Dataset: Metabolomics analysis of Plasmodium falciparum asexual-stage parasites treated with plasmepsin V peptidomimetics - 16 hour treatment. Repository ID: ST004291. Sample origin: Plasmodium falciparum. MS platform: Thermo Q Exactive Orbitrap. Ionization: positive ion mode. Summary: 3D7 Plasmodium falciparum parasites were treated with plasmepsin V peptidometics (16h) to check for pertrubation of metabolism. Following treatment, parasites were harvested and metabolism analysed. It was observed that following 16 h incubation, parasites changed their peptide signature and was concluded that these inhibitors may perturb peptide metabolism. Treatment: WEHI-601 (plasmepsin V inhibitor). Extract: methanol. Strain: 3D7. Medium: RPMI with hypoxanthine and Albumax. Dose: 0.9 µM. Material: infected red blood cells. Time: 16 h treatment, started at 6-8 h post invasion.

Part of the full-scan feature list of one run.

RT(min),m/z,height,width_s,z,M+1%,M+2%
11.91,213.098,2.3e6,55,-,-,-
11.91,204.086,1.5e6,41,1,9,-
11.96,222.097,6.9e5,38,-,-,-
11.96,176.128,4.7e5,17,-,-,-
12.04,203.139,2.7e6,16,1,10,1
12.07,140.068,6.3e5,13,-,-,-
12.09,118.086,1.0e7,15,1,5,-
12.14,172.133,2.2e6,14,1,9,-
12.22,278.116,6.9e5,18,1,14,4
12.25,194.117,7.0e5,91,1,19,-
12.31,116.070,5.8e7,16,1,6,-
12.33,327.158,6.8e5,15,1,15,-
12.33,138.052,5.5e5,16,-,-,-
12.35,116.085,4.2e5,8,-,-,-
12.36,116.055,4.9e5,10,-,-,-
12.38,274.092,4.4e5,22,1,16,-
12.40,229.154,1.8e6,15,1,12,-
12.46,262.128,2.4e6,15,1,12,-
12.51,344.090,1.8e6,15,1,14,5
12.61,255.100,1.2e6,15,-,-,-
12.66,160.133,2.6e6,16,1,8,2
12.67,146.117,6.8e6,15,1,7,-
12.67,162.112,4.5e6,15,1,8,1
12.72,248.027,4.4e5,22,1,11,-
12.75,226.045,7.9e5,18,1,10,-
12.77,165.054,1.3e6,17,1,11,-
12.78,182.081,1.4e7,17,1,10,1
12.78,204.063,2.8e6,18,1,12,-
12.78,136.075,6.7e5,17,1,13,-
12.80,144.102,4.3e5,15,1,8,-
12.83,220.037,9.7e5,16,-,-,-
12.83,385.130,5.5e5,19,-,-,-
12.85,163.060,5.4e5,12,-,-,-
13.09,406.131,1.2e6,16,1,18,4
13.09,422.105,1.0e6,15,1,16,9
13.09,384.149,7.1e5,14,1,16,4
13.09,314.084,5.9e5,13,1,13,-
13.11,166.054,6.8e5,15,1,7,-
13.11,274.092,5.8e5,14,1,11,-
13.21,203.052,8.6e5,41,-,-,-
13.29,212.112,5.2e5,21,-,-,-
13.34,277.089,5.9e5,15,-,-,-
13.36,219.026,1.4e6,20,1,7,8
13.36,230.113,8.5e5,16,1,8,-
13.36,198.097,7.4e5,21,-,-,-
13.36,180.086,6.0e5,20,-,-,-
13.36,272.133,5.5e5,16,1,13,-
13.37,293.063,1.9e6,12,1,10,7
13.39,250.050,1.3e6,38,-,-,-
13.42,348.069,3.2e6,14,1,11,-
13.45,320.090,6.9e5,14,1,15,-
13.45,358.046,6.9e5,12,1,16,10
13.45,461.271,4.9e5,13,1,29,-
13.52,702.070,1.1e6,15,-,-,-
13.52,214.091,1.1e6,212,-,-,-
13.52,198.123,1.0e6,12,-,-,-
13.52,686.096,8.9e5,18,1,31,9
13.52,360.223,4.6e5,12,1,20,-
13.53,664.115,1.2e7,14,1,27,6
13.55,212.095,2.3e7,210,-,-,-
13.55,123.055,6.0e5,14,-,-,-
13.55,524.057,5.1e5,13,1,18,-
13.56,542.068,2.7e6,14,1,18,5
13.56,428.034,4.6e5,13,1,16,-
13.58,332.561,1.5e7,12,2,26,-
13.59,149.023,8.1e5,133,-,-,-
13.59,214.118,7.1e5,12,-,-,-
13.69,221.042,1.8e7,15,1,7,7
13.72,200.113,6.2e6,19,1,6,-
13.72,387.146,1.6e6,16,1,16,-
13.72,228.144,7.6e5,11,1,9,-
13.72,191.102,7.4e5,13,1,8,-
13.74,183.086,1.9e7,19,1,7,-
13.74,165.076,4.5e6,20,1,8,-
13.74,147.065,2.1e6,20,-,-,-
13.74,129.054,9.6e5,21,-,-,-
13.75,205.068,6.8e6,17,1,7,-
13.80,258.109,1.2e7,15,1,9,2
13.82,230.113,9.0e5,17,-,-,-
13.82,344.065,6.1e5,14,-,-,-
13.88,473.119,6.6e5,16,1,17,-
13.91,247.092,4.5e5,13,-,-,-
13.93,223.081,5.4e5,18,-,-,-
14.04,90.055,1.0e6,5,-,-,-
14.05,132.066,3.5e7,13,1,5,1
14.05,198.097,8.5e6,16,1,6,1
14.05,180.086,1.3e6,15,-,-,-
14.05,258.119,7.5e5,10,-,-,-
14.05,86.060,6.2e5,14,-,-,-
14.07,279.047,8.5e5,19,1,12,-
14.07,713.065,5.3e5,20,-,-,-
14.08,132.054,6.1e5,11,-,-,-
14.11,308.090,8.3e7,15,1,12,4
14.11,179.048,6.1e5,16,-,-,-
14.13,346.046,7.4e6,15,1,13,12
14.13,276.727,6.8e5,87,-,-,-
14.14,729.040,4.3e5,11,-,-,-
14.14,233.058,4.3e5,17,-,-,-
14.14,308.120,4.2e5,12,-,-,-
14.16,421.958,8.9e5,17,1,10,-
14.16,308.053,5.9e5,15,-,-,-
14.16,132.101,5.2e5,8,-,-,-
14.16,308.061,4.7e5,14,-,-,-
14.17,132.035,7.6e5,12,-,-,-
14.19,384.002,9.2e5,15,-,-,-
14.21,132.076,2.7e8,15,1,4,-
14.21,90.055,3.2e6,16,1,3,-
14.21,133.074,3.1e6,15,-,-,-
14.21,263.146,1.6e6,11,-,-,-
14.21,331.253,4.4e5,37,2,62,-
14.22,110.071,7.6e5,28,1,6,-
14.24,132.093,2.5e6,10,-,-,-
14.24,132.057,1.8e6,5,-,-,-
14.25,156.076,2.6e7,31,1,7,-
14.25,132.085,1.8e6,14,-,-,-
14.25,262.050,6.5e5,12,-,-,-
14.25,132.039,4.9e5,7,-,-,-
14.27,315.142,4.5e5,12,-,-,-
14.28,120.065,3.0e6,17,1,6,-
14.28,112.895,4.8e5,32,-,-,-
14.30,129.066,3.2e6,15,1,7,-
14.31,184.090,5.7e5,16,-,-,-
14.35,252.107,8.5e5,17,1,10,-
14.36,184.073,8.4e7,15,1,5,1
14.38,222.029,3.7e6,11,1,4,7
14.38,194.032,1.3e6,28,-,-,-
14.54,230.095,1.3e7,14,1,10,4
14.54,214.083,1.4e6,12,1,7,-
14.54,269.055,5.3e5,13,-,-,-
14.55,186.106,9.4e5,14,-,-,-
14.55,270.048,5.7e5,13,-,-,-
14.55,249.108,4.8e5,12,-,-,-
14.60,148.060,4.1e7,14,1,6,1
14.60,268.051,5.3e6,13,-,-,-
14.60,219.026,4.1e6,24,-,-,-
14.60,186.016,2.0e6,11,1,6,7
14.60,223.972,1.1e6,15,-,-,-
14.60,102.055,7.1e5,16,-,-,-
14.60,261.927,6.1e5,16,-,-,-
14.69,147.096,1.9e6,15,-,-,-
14.69,147.060,8.6e5,14,-,-,-
14.71,147.100,1.0e6,8,-,-,-
14.74,147.067,1.1e6,11,-,-,-
14.77,147.076,1.9e8,17,1,6,1
14.77,130.050,5.1e7,18,1,6,1
14.77,185.032,7.7e6,18,1,6,8
14.77,148.073,1.4e6,19,-,-,-
14.77,222.988,1.1e6,15,-,-,-
14.79,101.071,7.7e5,17,-,-,-
14.80,147.064,1.5e6,14,-,-,-
14.80,147.122,5.3e5,15,-,-,-
14.82,147.051,1.2e6,5,-,-,-
14.82,130.067,5.4e5,12,-,-,-
14.85,147.099,7.1e5,5,-,-,-
14.96,134.045,1.5e6,14,1,6,-
14.96,209.956,5.4e5,14,-,-,-
15.01,104.070,3.4e6,15,1,5,-
15.09,245.113,1.7e6,15,1,11,-
15.10,244.165,7.3e5,23,1,11,-
15.12,133.061,4.1e6,13,1,5,-
15.12,171.016,2.8e6,12,1,4,8
15.12,208.972,5.0e5,13,-,-,-
15.16,491.299,8.3e5,102,-,-,-
15.36,250.051,3.2e6,90,-,-,-
15.42,338.831,5.1e5,57,1,5,-
15.43,231.097,5.6e6,15,1,10,1
15.43,94.929,1.6e6,71,-,-,-
15.43,359.237,9.7e5,109,-,-,-
15.43,276.831,8.8e5,53,-,-,-
15.43,376.787,7.4e5,50,-,-,-
15.45,176.875,6.2e6,61,-,-,-
15.45,232.841,7.9e5,52,-,-,-
15.47,178.873,1.4e6,58,-,-,-
15.50,314.787,7.8e5,52,-,-,-
15.50,438.788,4.4e5,51,-,-,-
15.58,176.103,5.3e6,13,1,7,1
15.58,159.076,1.1e6,14,1,7,-
15.58,214.058,7.3e5,14,-,-,-
15.59,638.699,4.9e5,52,-,-,-
15.63,106.050,9.6e5,14,1,3,-
15.70,485.198,1.9e6,15,1,24,5
15.72,130.159,8.0e5,37,-,-,-
15.93,212.852,1.7e6,19,-,-,-
15.93,250.807,6.6e5,26,-,-,-
15.96,310.828,8.4e5,12,-,-,-
15.96,348.784,4.8e5,15,-,-,-
15.99,174.896,2.6e6,15,-,-,-
16.07,122.081,2.2e6,24,1,5,-
16.07,399.144,1.1e6,25,1,21,-
16.96,219.026,4.2e6,16,1,7,7
16.96,198.097,1.3e6,12,1,7,-
17.21,177.050,5.1e5,13,-,-,-
17.36,242.642,1.4e6,18,2,27,-
17.36,307.083,1.3e6,14,2,26,-
17.39,613.158,1.6e6,14,1,28,13
17.39,651.114,7.0e5,14,1,28,23
18.55,308.090,2.1e6,38,1,13,4
18.55,356.075,1.3e6,14,1,13,6
18.75,206.152,5.2e5,25,2,29,-
19.70,131.118,2.7e6,26,1,6,-
20.51,369.249,6.7e5,16,1,20,-
20.59,357.249,3.2e6,16,1,19,3
20.61,104.107,4.2e6,24,-,-,-
20.63,179.128,1.6e6,16,2,21,-
21.32,189.160,4.9e6,12,1,10,1
21.54,246.181,1.1e6,12,1,11,2
21.56,252.163,5.7e5,10,2,28,-
22.02,133.097,5.2e6,15,1,5,1
22.02,116.070,1.7e6,16,1,6,-
22.02,115.086,5.6e5,15,1,6,-
22.64,147.113,4.3e6,15,1,7,1
22.64,130.086,7.1e5,14,1,7,-
24.03,175.119,1.3e7,28,1,6,-
27.68,149.023,8.4e5,27,-,-,-
27.73,234.077,4.7e5,23,-,-,-
27.77,279.158,1.9e6,27,-,-,-
27.77,329.005,6.9e5,31,-,-,-
27.77,349.264,6.8e5,17,-,-,-
27.77,217.180,4.6e5,23,-,-,-
27.79,158.154,6.3e5,27,-,-,-
27.79,199.169,5.8e5,28,1,14,-
27.79,230.247,5.3e5,31,-,-,-
27.80,276.195,1.0e6,28,1,12,-
27.82,192.138,2.0e6,30,1,20,-
27.83,462.349,5.2e5,11,2,66,-
27.87,393.311,8.1e5,25,-,-,-
27.87,327.008,7.3e5,31,-,-,-
27.88,234.133,3.0e6,29,1,11,-
27.88,231.185,7.2e5,17,-,-,-
27.88,114.091,5.8e5,24,-,-,-
27.88,227.199,4.7e5,14,-,-,-
27.91,497.336,4.8e5,21,-,-,-
27.94,272.233,6.0e5,28,-,-,-
27.97,362.788,4.7e5,6,-,-,-
27.99,217.107,4.2e6,37,1,12,-
27.99,453.276,1.0e6,36,-,-,-
27.99,229.181,7.1e5,23,-,-,-
27.99,239.089,6.9e5,31,-,-,-
27.99,209.164,6.7e5,29,-,-,-
27.99,268.104,5.7e5,18,-,-,-
27.99,227.151,4.5e5,8,-,-,-
28.00,249.205,7.7e5,28,-,-,-
28.02,227.175,5.6e7,42,-,-,-
28.03,453.343,1.4e8,39,1,28,-
28.03,456.351,9.1e5,36,-,-,-
28.03,498.401,7.2e5,34,-,-,-
28.03,100.112,4.8e5,40,-,-,-
28.05,343.305,7.0e5,5,-,-,-
28.08,464.836,8.6e5,28,-,-,-
28.08,352.753,6.4e5,16,-,-,-
28.08,340.170,4.3e5,8,-,-,-
28.09,453.844,3.1e6,34,-,-,-
28.09,340.302,1.0e6,26,-,-,-
28.11,340.760,6.1e7,40,1,4,-
28.11,228.179,7.2e6,42,-,-,-
28.11,227.677,7.4e5,20,-,-,-
28.11,453.395,7.0e5,14,-,-,-
28.12,249.157,1.5e6,34,-,-,-
28.12,475.827,4.9e5,7,-,-,-
28.12,113.334,4.6e5,38,-,-,-
28.12,373.232,4.5e5,5,-,-,-
28.14,679.509,5.4e7,31,-,-,-
28.14,470.369,3.3e7,35,1,27,-
28.14,351.250,2.6e7,30,2,45,-
28.14,475.325,2.1e7,31,1,28,4
28.14,362.241,3.0e6,27,1,13,-
28.14,342.265,5.3e5,8,-,-,-
28.15,701.492,1.7e7,26,1,42,10
28.15,696.536,8.1e6,27,1,46,-
28.17,340.216,1.0e6,35,-,-,-
28.19,340.203,7.8e5,21,-,-,-
28.19,453.257,6.9e5,26,-,-,-
28.22,464.333,1.2e6,28,1,16,-
28.22,462.349,4.3e5,13,-,-,-
28.23,340.259,1.5e8,40,-,-,-
28.23,455.349,6.5e6,40,-,-,-
28.23,276.727,2.1e6,45,-,-,-
28.23,453.409,1.0e6,35,-,-,-
28.23,143.118,4.3e5,5,-,-,-
28.25,680.513,2.3e7,30,1,23,5
28.26,331.253,1.3e6,46,-,-,-
28.29,277.229,7.4e5,33,-,-,-
28.31,341.262,1.5e7,40,-,-,-
28.31,472.376,1.6e6,33,-,-,-
28.31,362.742,1.2e6,27,-,-,-
28.31,698.543,1.0e6,24,-,-,-
28.31,340.329,8.0e5,7,-,-,-
28.31,331.755,7.7e5,13,-,-,-
28.31,453.451,5.8e5,7,-,-,-
28.31,340.177,5.6e5,6,-,-,-
28.51,231.124,4.7e5,21,-,-,-
28.57,215.129,6.0e5,25,1,13,-
29.61,151.032,1.9e6,24,1,7,4
